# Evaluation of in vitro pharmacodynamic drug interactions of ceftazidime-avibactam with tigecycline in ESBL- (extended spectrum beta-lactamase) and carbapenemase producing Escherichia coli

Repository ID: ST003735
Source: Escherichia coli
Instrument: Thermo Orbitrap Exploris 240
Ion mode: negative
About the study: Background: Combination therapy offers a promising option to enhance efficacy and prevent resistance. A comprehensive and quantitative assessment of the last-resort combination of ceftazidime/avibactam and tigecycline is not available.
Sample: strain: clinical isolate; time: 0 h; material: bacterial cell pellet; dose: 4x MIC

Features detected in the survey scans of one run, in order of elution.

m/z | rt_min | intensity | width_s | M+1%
61.018 | 2.41 | 2.0e6 | 3 | -
329.086 | 2.42 | 4.1e5 | 8 | 12
326.111 | 2.43 | 1.1e6 | 7 | 12
302.066 | 2.44 | 1.2e6 | 8 | 10
266.090 | 2.44 | 3.8e5 | 7 | 10
312.095 | 2.44 | 2.8e5 | 7 | -
84.951 | 2.44 | 2.7e5 | 5 | -
673.463 | 2.44 | 1.3e5 | 71 | -
107.036 | 2.45 | 3.2e5 | 4 | -
145.052 | 2.45 | 3.1e5 | 2 | -
132.057 | 2.45 | 3.0e5 | 2 | -
107.045 | 2.45 | 2.9e5 | 2 | -
157.052 | 2.45 | 1.6e5 | 3 | -
133.052 | 2.45 | 1.5e5 | 4 | -
424.150 | 2.45 | 1.5e5 | 5 | 18
159.068 | 2.45 | 1.4e5 | 3 | -
147.068 | 2.45 | 1.1e5 | 2 | -
96.057 | 2.45 | 8.5e4 | 6 | -
138.067 | 2.45 | 8.2e4 | 4 | -
141.017 | 2.46 | 1.2e6 | 32 | -
61.018 | 2.47 | 2.0e6 | 4 | -
82.954 | 2.48 | 6.1e5 | 4 | -
180.924 | 2.49 | 1.1e5 | 49 | -
133.992 | 2.50 | 6.1e5 | 2 | -
157.052 | 2.50 | 8.4e4 | 2 | -
171.832 | 2.51 | 2.3e5 | 24 | -
410.150 | 2.52 | 1.5e5 | 8 | -
133.992 | 2.53 | 7.8e5 | 4 | -
374.173 | 2.53 | 2.5e5 | 8 | 18
437.168 | 2.53 | 1.7e5 | 8 | 21
109.041 | 2.54 | 5.1e5 | 4 | -
107.036 | 2.54 | 3.4e5 | 4 | -
145.052 | 2.54 | 2.8e5 | 2 | -
130.041 | 2.54 | 1.8e5 | 4 | -
133.052 | 2.54 | 1.4e5 | 4 | -
82.030 | 2.54 | 1.2e5 | 4 | -
105.046 | 2.54 | 1.1e5 | 4 | -
123.057 | 2.54 | 1.1e5 | 4 | -
136.052 | 2.54 | 1.0e5 | 4 | -
110.036 | 2.54 | 9.8e4 | 7 | -
122.036 | 2.54 | 8.4e4 | 4 | -
171.068 | 2.55 | 3.6e5 | 3 | -
157.052 | 2.55 | 2.9e5 | 3 | -
186.079 | 2.55 | 2.9e5 | 3 | -
132.057 | 2.55 | 2.7e5 | 4 | -
159.068 | 2.55 | 2.4e5 | 3 | -
163.063 | 2.55 | 2.4e5 | 3 | -
120.057 | 2.55 | 2.0e5 | 4 | -
198.079 | 2.55 | 1.8e5 | 3 | -
172.063 | 2.55 | 1.7e5 | 3 | -
213.090 | 2.55 | 1.7e5 | 3 | -
194.974 | 2.55 | 1.5e5 | 3 | -
203.940 | 2.55 | 1.5e5 | 4 | -
173.084 | 2.55 | 1.4e5 | 3 | -
131.037 | 2.55 | 1.4e5 | 4 | -
200.094 | 2.55 | 1.4e5 | 3 | -
225.090 | 2.55 | 1.3e5 | 3 | -
189.078 | 2.55 | 1.3e5 | 3 | -
205.073 | 2.55 | 1.3e5 | 3 | -
175.063 | 2.55 | 1.2e5 | 3 | -
148.052 | 2.55 | 1.2e5 | 4 | -
210.079 | 2.55 | 1.2e5 | 3 | -
184.063 | 2.55 | 1.1e5 | 3 | -
121.052 | 2.55 | 1.1e5 | 3 | -
147.068 | 2.55 | 1.1e5 | 3 | -
183.068 | 2.55 | 1.0e5 | 4 | -
212.094 | 2.55 | 1.0e5 | 3 | -
204.935 | 2.55 | 9.2e4 | 3 | -
202.074 | 2.55 | 9.0e4 | 3 | -
177.078 | 2.55 | 9.0e4 | 3 | -
162.068 | 2.55 | 8.6e4 | 4 | -
239.105 | 2.55 | 8.0e4 | 2 | -
216.089 | 2.55 | 7.9e4 | 3 | -
145.052 | 2.58 | 2.9e5 | 2 | -
118.041 | 2.58 | 1.6e5 | 4 | -
232.925 | 2.58 | 1.2e5 | 52 | -
264.030 | 2.60 | 8.2e5 | 6 | 8
121.030 | 2.60 | 2.5e5 | 18 | -
106.041 | 2.61 | 1.9e6 | 3 | -
185.082 | 2.61 | 1.3e5 | 16 | -
194.856 | 2.61 | 8.8e4 | 43 | -
145.052 | 2.63 | 2.1e5 | 6 | -
147.068 | 2.63 | 1.0e5 | 2 | -
150.067 | 2.63 | 8.6e4 | 10 | -
94.995 | 2.64 | 1.9e5 | 7 | -
157.052 | 2.64 | 1.4e5 | 3 | -
673.965 | 2.64 | 1.0e5 | 69 | -
263.140 | 2.65 | 1.3e5 | 8 | 17
168.836 | 2.65 | 9.3e4 | 41 | -
131.037 | 2.65 | 8.9e4 | 6 | -
170.833 | 2.66 | 1.4e5 | 41 | -
73.030 | 2.67 | 1.0e6 | 21 | -
61.018 | 2.69 | 2.1e6 | 6 | -
202.109 | 2.69 | 2.9e5 | 8 | 10
83.025 | 2.70 | 1.0e6 | 3 | -
700.988 | 2.70 | 1.1e5 | 121 | -
261.128 | 2.73 | 1.1e5 | 9 | -
61.018 | 2.74 | 2.2e6 | 7 | -
403.184 | 2.74 | 2.0e6 | 11 | 16
376.165 | 2.74 | 1.3e6 | 11 | 18
65.015 | 2.75 | 5.6e5 | 5 | -
341.192 | 2.75 | 3.8e5 | 10 | 12
232.930 | 2.75 | 1.0e5 | 11 | -
171.068 | 2.76 | 4.2e5 | 3 | -
186.079 | 2.76 | 2.8e5 | 3 | -
157.052 | 2.76 | 2.1e5 | 3 | -
198.079 | 2.76 | 2.0e5 | 3 | -
159.068 | 2.76 | 1.8e5 | 3 | -
213.090 | 2.76 | 1.8e5 | 3 | -
172.063 | 2.76 | 1.6e5 | 3 | -
225.090 | 2.76 | 1.4e5 | 3 | -
200.094 | 2.76 | 1.2e5 | 4 | -
205.073 | 2.76 | 1.2e5 | 3 | -
212.094 | 2.76 | 1.1e5 | 3 | -
173.084 | 2.76 | 1.1e5 | 5 | -
210.079 | 2.76 | 1.0e5 | 4 | -
175.063 | 2.76 | 1.0e5 | 4 | -
183.068 | 2.76 | 9.9e4 | 3 | -
189.078 | 2.76 | 9.9e4 | 3 | -
184.063 | 2.76 | 9.5e4 | 5 | -
239.105 | 2.76 | 9.4e4 | 3 | -
190.074 | 2.76 | 8.3e4 | 3 | -
177.078 | 2.76 | 8.0e4 | 3 | -
279.039 | 2.77 | 2.1e6 | 8 | 9
121.030 | 2.77 | 1.5e6 | 6 | 8
378.162 | 2.77 | 4.4e5 | 11 | 18
136.028 | 2.77 | 9.5e4 | 9 | -
243.062 | 2.78 | 1.5e6 | 7 | 10
379.102 | 2.78 | 1.3e5 | 6 | 22
234.957 | 2.78 | 8.3e4 | 8 | -
71.014 | 2.79 | 1.2e5 | 23 | -
136.863 | 2.80 | 1.9e5 | 14 | -
309.026 | 2.80 | 1.6e5 | 8 | 11
171.008 | 2.80 | 1.5e5 | 9 | -
293.052 | 2.81 | 2.8e5 | 8 | 11
220.009 | 2.81 | 1.8e5 | 11 | -
217.034 | 2.81 | 1.2e5 | 9 | -
299.115 | 2.82 | 8.7e4 | 8 | -
690.507 | 2.84 | 8.0e4 | 4 | -
314.209 | 2.86 | 4.9e5 | 9 | 18
115.004 | 2.86 | 1.6e5 | 16 | -
377.205 | 2.87 | 2.9e5 | 8 | 16
136.863 | 2.89 | 1.7e5 | 4 | -
350.186 | 2.89 | 1.6e5 | 9 | 17
158.939 | 2.90 | 1.2e5 | 151 | -
129.019 | 2.90 | 9.5e4 | 20 | -
141.017 | 2.91 | 1.2e6 | 6 | -
110.976 | 2.91 | 2.2e5 | 7 | -
167.837 | 2.93 | 5.7e5 | 8 | -
173.829 | 2.93 | 8.0e4 | 15 | -
141.017 | 2.94 | 1.2e6 | 4 | -
171.068 | 2.94 | 1.7e5 | 4 | -
186.079 | 2.94 | 1.1e5 | 4 | -
198.079 | 2.94 | 8.4e4 | 4 | -
136.863 | 2.95 | 1.5e5 | 3 | -
172.958 | 2.95 | 1.5e5 | 81 | -
213.090 | 2.95 | 7.9e4 | 4 | -
83.025 | 2.97 | 1.3e6 | 11 | -
65.015 | 2.97 | 1.0e6 | 34 | -
107.036 | 2.97 | 2.4e5 | 3 | -
107.045 | 2.97 | 1.9e5 | 6 | -
145.052 | 2.97 | 1.7e5 | 6 | -
130.041 | 2.97 | 1.2e5 | 5 | -
67.030 | 2.97 | 8.0e4 | 5 | -
194.906 | 2.98 | 1.8e5 | 43 | -
273.146 | 2.98 | 8.1e4 | 10 | -
61.018 | 2.99 | 2.1e6 | 3 | -
171.832 | 2.99 | 2.1e5 | 16 | -
157.051 | 2.99 | 1.7e5 | 17 | -
168.836 | 2.99 | 1.5e5 | 15 | -
73.030 | 3.00 | 9.4e5 | 8 | -
172.098 | 3.00 | 2.4e5 | 9 | 11
136.863 | 3.00 | 1.8e5 | 11 | -
180.924 | 3.01 | 1.4e5 | 47 | -
172.830 | 3.01 | 9.6e4 | 15 | -
229.156 | 3.03 | 1.3e6 | 16 | 13
170.833 | 3.04 | 2.1e5 | 14 | -
83.025 | 3.05 | 8.8e5 | 5 | -
109.041 | 3.05 | 3.6e5 | 3 | -
107.036 | 3.05 | 2.2e5 | 3 | -
145.052 | 3.05 | 2.2e5 | 3 | -
124.052 | 3.05 | 2.0e5 | 3 | -
132.057 | 3.05 | 1.7e5 | 3 | -
107.045 | 3.05 | 1.6e5 | 3 | -
130.041 | 3.05 | 1.2e5 | 3 | -
92.026 | 3.05 | 1.2e5 | 4 | -
133.052 | 3.05 | 1.1e5 | 3 | -
163.063 | 3.05 | 9.4e4 | 3 | -
123.057 | 3.05 | 9.0e4 | 3 | -
120.057 | 3.06 | 1.5e5 | 3 | -
118.041 | 3.06 | 1.1e5 | 3 | -
159.068 | 3.06 | 1.1e5 | 3 | -
149.028 | 3.06 | 1.0e5 | 13 | -
148.052 | 3.06 | 1.0e5 | 3 | -
358.145 | 3.07 | 9.0e4 | 8 | -
169.834 | 3.08 | 5.7e5 | 15 | -
61.018 | 3.09 | 2.1e6 | 3 | -
421.141 | 3.10 | 1.3e5 | 9 | 18
171.068 | 3.13 | 2.0e5 | 3 | -
186.079 | 3.13 | 1.7e5 | 3 | -
157.052 | 3.13 | 1.2e5 | 4 | -
159.068 | 3.13 | 1.2e5 | 4 | -
198.079 | 3.13 | 1.1e5 | 4 | -
173.083 | 3.13 | 8.4e4 | 3 | -
225.090 | 3.13 | 8.2e4 | 4 | -
61.018 | 3.14 | 2.0e6 | 4 | -
244.897 | 3.15 | 5.0e5 | 6 | 3
304.115 | 3.15 | 3.8e5 | 17 | 13
245.895 | 3.15 | 2.9e5 | 7 | -
223.873 | 3.15 | 2.6e5 | 7 | -
159.887 | 3.15 | 1.2e5 | 8 | -
197.852 | 3.15 | 1.1e5 | 13 | -
248.894 | 3.15 | 1.0e5 | 5 | -
195.855 | 3.15 | 8.6e4 | 13 | -
146.966 | 3.16 | 1.9e6 | 8 | -
153.019 | 3.16 | 7.4e5 | 4 | -
243.899 | 3.16 | 6.7e5 | 7 | -
221.875 | 3.16 | 4.6e5 | 6 | -
209.949 | 3.16 | 4.0e5 | 7 | -
194.856 | 3.16 | 3.3e5 | 12 | -
161.914 | 3.16 | 1.9e5 | 9 | -
411.156 | 3.16 | 9.2e4 | 26 | 25
217.878 | 3.16 | 8.4e4 | 10 | -
198.851 | 3.17 | 8.1e4 | 12 | -
61.018 | 3.18 | 2.2e6 | 4 | -
106.041 | 3.18 | 1.7e6 | 3 | -
196.853 | 3.18 | 2.2e5 | 11 | -
357.175 | 3.18 | 8.2e4 | 23 | -
393.200 | 3.19 | 1.4e5 | 13 | 21
61.018 | 3.20 | 2.0e6 | 4 | -
146.966 | 3.21 | 1.7e6 | 4 | -
132.868 | 3.21 | 5.9e5 | 5 | -
136.863 | 3.22 | 1.6e5 | 6 | -
154.023 | 3.22 | 8.7e4 | 18 | -
61.018 | 3.23 | 2.1e6 | 4 | -
132.868 | 3.25 | 6.1e5 | 7 | -
153.019 | 3.26 | 9.6e5 | 6 | -
61.018 | 3.27 | 2.0e6 | 4 | -
340.225 | 3.27 | 1.2e5 | 11 | 25
167.837 | 3.28 | 4.6e5 | 6 | -
157.052 | 3.29 | 1.3e5 | 3 | -
134.036 | 3.29 | 9.0e4 | 3 | -
129.056 | 3.30 | 2.9e5 | 14 | 10
687.980 | 3.30 | 1.1e5 | 107 | -
153.019 | 3.31 | 9.3e5 | 5 | -
99.009 | 3.35 | 8.9e5 | 12 | -
131.035 | 3.35 | 4.1e5 | 12 | -
171.832 | 3.35 | 1.8e5 | 8 | -
172.830 | 3.35 | 8.8e4 | 26 | -
213.038 | 3.36 | 8.0e4 | 10 | -
83.025 | 3.37 | 1.1e6 | 8 | -
107.036 | 3.37 | 2.9e5 | 4 | -
124.052 | 3.37 | 2.6e5 | 7 | -
145.052 | 3.37 | 2.4e5 | 4 | -
203.940 | 3.37 | 1.5e5 | 8 | -
147.068 | 3.37 | 9.1e4 | 4 | -
167.837 | 3.38 | 5.5e5 | 7 | -
65.999 | 3.38 | 1.1e5 | 4 | -
61.018 | 3.39 | 2.1e6 | 2 | -
196.994 | 3.39 | 8.3e4 | 28 | -
171.068 | 3.40 | 2.1e5 | 5 | 14
157.052 | 3.40 | 1.4e5 | 4 | -
198.079 | 3.40 | 1.1e5 | 9 | -
172.063 | 3.40 | 9.8e4 | 4 | -
208.935 | 3.42 | 1.4e5 | 22 | -
162.042 | 3.42 | 1.3e5 | 12 | -
293.151 | 3.43 | 1.4e5 | 13 | -
61.018 | 3.44 | 2.1e6 | 5 | -
141.017 | 3.44 | 1.1e6 | 8 | -
275.104 | 3.44 | 2.9e5 | 9 | 16
190.055 | 3.45 | 2.4e5 | 11 | 17
172.958 | 3.45 | 1.6e5 | 27 | -
66.010 | 3.45 | 8.0e4 | 4 | -
147.068 | 3.45 | 7.9e4 | 3 | -
159.068 | 3.46 | 1.2e5 | 3 | -
232.925 | 3.46 | 1.1e5 | 25 | -
73.030 | 3.48 | 1.0e6 | 22 | -
132.868 | 3.49 | 5.8e5 | 23 | -
330.204 | 3.49 | 2.4e5 | 26 | -
171.832 | 3.52 | 1.6e5 | 13 | -
141.017 | 3.53 | 1.1e6 | 3 | -
121.030 | 3.53 | 1.0e5 | 19 | -
107.036 | 3.55 | 3.9e5 | 6 | -
133.052 | 3.55 | 1.8e5 | 6 | -
118.041 | 3.55 | 1.8e5 | 6 | -
120.057 | 3.55 | 1.7e5 | 6 | -
136.052 | 3.55 | 1.2e5 | 6 | -
122.036 | 3.55 | 1.0e5 | 6 | -
134.073 | 3.55 | 8.2e4 | 6 | -
147.068 | 3.55 | 8.2e4 | 4 | -
148.052 | 3.56 | 1.2e5 | 6 | -
171.068 | 3.57 | 3.7e5 | 4 | 8
157.052 | 3.57 | 2.7e5 | 4 | -
186.079 | 3.57 | 2.6e5 | 4 | 11
159.068 | 3.57 | 2.1e5 | 4 | -
163.063 | 3.57 | 1.9e5 | 4 | -
198.079 | 3.57 | 1.8e5 | 3 | -
213.090 | 3.57 | 1.8e5 | 3 | -
225.090 | 3.57 | 1.5e5 | 3 | -
172.063 | 3.57 | 1.5e5 | 4 | -
175.063 | 3.57 | 1.3e5 | 3 | -
173.084 | 3.57 | 1.2e5 | 4 | -
210.079 | 3.57 | 1.2e5 | 4 | -
121.052 | 3.57 | 1.2e5 | 6 | -
200.094 | 3.57 | 1.1e5 | 4 | -
183.068 | 3.57 | 1.1e5 | 3 | -
189.078 | 3.57 | 1.1e5 | 4 | -
177.078 | 3.57 | 9.3e4 | 4 | -
185.084 | 3.57 | 9.3e4 | 4 | -
204.935 | 3.57 | 8.7e4 | 3 | -
212.094 | 3.57 | 8.6e4 | 4 | -
184.063 | 3.57 | 8.5e4 | 4 | -
194.974 | 3.58 | 1.4e5 | 5 | -
65.015 | 3.60 | 1.1e6 | 15 | -
109.041 | 3.60 | 5.8e5 | 6 | -
145.052 | 3.60 | 3.8e5 | 6 | -
132.057 | 3.60 | 3.1e5 | 6 | -
107.045 | 3.60 | 3.1e5 | 6 | -
130.041 | 3.60 | 2.3e5 | 6 | -
131.036 | 3.60 | 1.7e5 | 6 | -
65.999 | 3.60 | 1.7e5 | 6 | -
105.046 | 3.60 | 1.4e5 | 6 | -
134.036 | 3.60 | 1.2e5 | 6 | -
147.068 | 3.60 | 1.1e5 | 2 | -
116.026 | 3.60 | 7.9e4 | 2 | -
61.018 | 3.61 | 2.1e6 | 3 | -
121.030 | 3.62 | 9.3e4 | 3 | -
61.018 | 3.63 | 2.0e6 | 6 | -
141.017 | 3.64 | 1.1e6 | 14 | -
194.974 | 3.66 | 9.3e4 | 5 | -
121.030 | 3.66 | 8.2e4 | 4 | -
65.015 | 3.69 | 9.2e5 | 4 | -
171.068 | 3.69 | 2.5e5 | 7 | -
159.068 | 3.69 | 1.9e5 | 7 | -
186.079 | 3.69 | 1.8e5 | 7 | 10
147.068 | 3.69 | 1.3e5 | 5 | -
134.036 | 3.69 | 1.1e5 | 7 | -
138.067 | 3.69 | 1.0e5 | 4 | -
198.079 | 3.69 | 1.0e5 | 6 | -
150.067 | 3.69 | 9.0e4 | 8 | -
172.063 | 3.69 | 8.8e4 | 7 | -
134.073 | 3.69 | 8.7e4 | 7 | -
241.120 | 3.71 | 1.9e6 | 6 | -
83.025 | 3.71 | 1.3e6 | 8 | -
109.041 | 3.71 | 5.6e5 | 4 | 5
107.036 | 3.71 | 4.7e5 | 2 | -
91.030 | 3.71 | 3.7e5 | 6 | -
145.052 | 3.71 | 3.5e5 | 3 | -
124.052 | 3.71 | 3.0e5 | 4 | -
107.045 | 3.71 | 3.0e5 | 2 | -
132.057 | 3.71 | 2.9e5 | 4 | 10
133.052 | 3.71 | 2.1e5 | 2 | -
92.026 | 3.71 | 1.9e5 | 5 | -
157.052 | 3.71 | 1.9e5 | 7 | 11
130.041 | 3.71 | 1.9e5 | 5 | -
120.057 | 3.71 | 1.9e5 | 4 | -
163.063 | 3.71 | 1.9e5 | 7 | -
131.036 | 3.71 | 1.7e5 | 2 | -
65.999 | 3.71 | 1.5e5 | 5 | -
82.030 | 3.71 | 1.4e5 | 4 | -
123.057 | 3.71 | 1.2e5 | 4 | -
122.036 | 3.71 | 1.2e5 | 3 | -
148.052 | 3.71 | 1.2e5 | 7 | -
136.052 | 3.71 | 1.1e5 | 5 | -
121.052 | 3.71 | 1.1e5 | 6 | -
105.046 | 3.71 | 1.1e5 | 6 | -
110.036 | 3.71 | 9.5e4 | 9 | -
97.041 | 3.71 | 9.0e4 | 6 | -
144.057 | 3.71 | 8.5e4 | 3 | -
96.057 | 3.71 | 8.3e4 | 6 | -
61.018 | 3.73 | 2.1e6 | 3 | -
151.028 | 3.74 | 2.2e5 | 4 | -
61.018 | 3.75 | 2.1e6 | 2 | -
151.030 | 3.75 | 1.1e5 | 13 | -
241.120 | 3.76 | 2.3e6 | 3 | 11
151.051 | 3.76 | 9.6e4 | 10 | -
61.018 | 3.78 | 2.1e6 | 2 | -
325.042 | 3.78 | 5.6e5 | 12 | 11
304.115 | 3.78 | 4.0e5 | 17 | -
341.016 | 3.78 | 2.3e5 | 12 | 12
248.925 | 3.78 | 1.9e5 | 13 | -
364.982 | 3.78 | 1.1e5 | 11 | -
250.923 | 3.78 | 1.1e5 | 13 | -
393.154 | 3.78 | 1.1e5 | 10 | -
121.030 | 3.78 | 1.1e5 | 36 | -
152.023 | 3.79 | 2.4e5 | 13 | 10
61.018 | 3.80 | 2.2e6 | 6 | -
108.020 | 3.81 | 2.6e5 | 16 | -
171.068 | 3.82 | 3.2e5 | 3 | -
159.068 | 3.82 | 1.6e5 | 4 | -
172.063 | 3.82 | 1.4e5 | 2 | -
198.079 | 3.82 | 1.3e5 | 3 | -
225.090 | 3.82 | 1.2e5 | 3 | -
213.090 | 3.82 | 1.2e5 | 3 | -
175.063 | 3.82 | 1.2e5 | 2 | -
210.079 | 3.82 | 1.1e5 | 3 | -
173.084 | 3.82 | 1.1e5 | 3 | -
185.083 | 3.82 | 9.3e4 | 2 | -
237.090 | 3.82 | 8.6e4 | 4 | -
183.068 | 3.82 | 8.1e4 | 4 | -
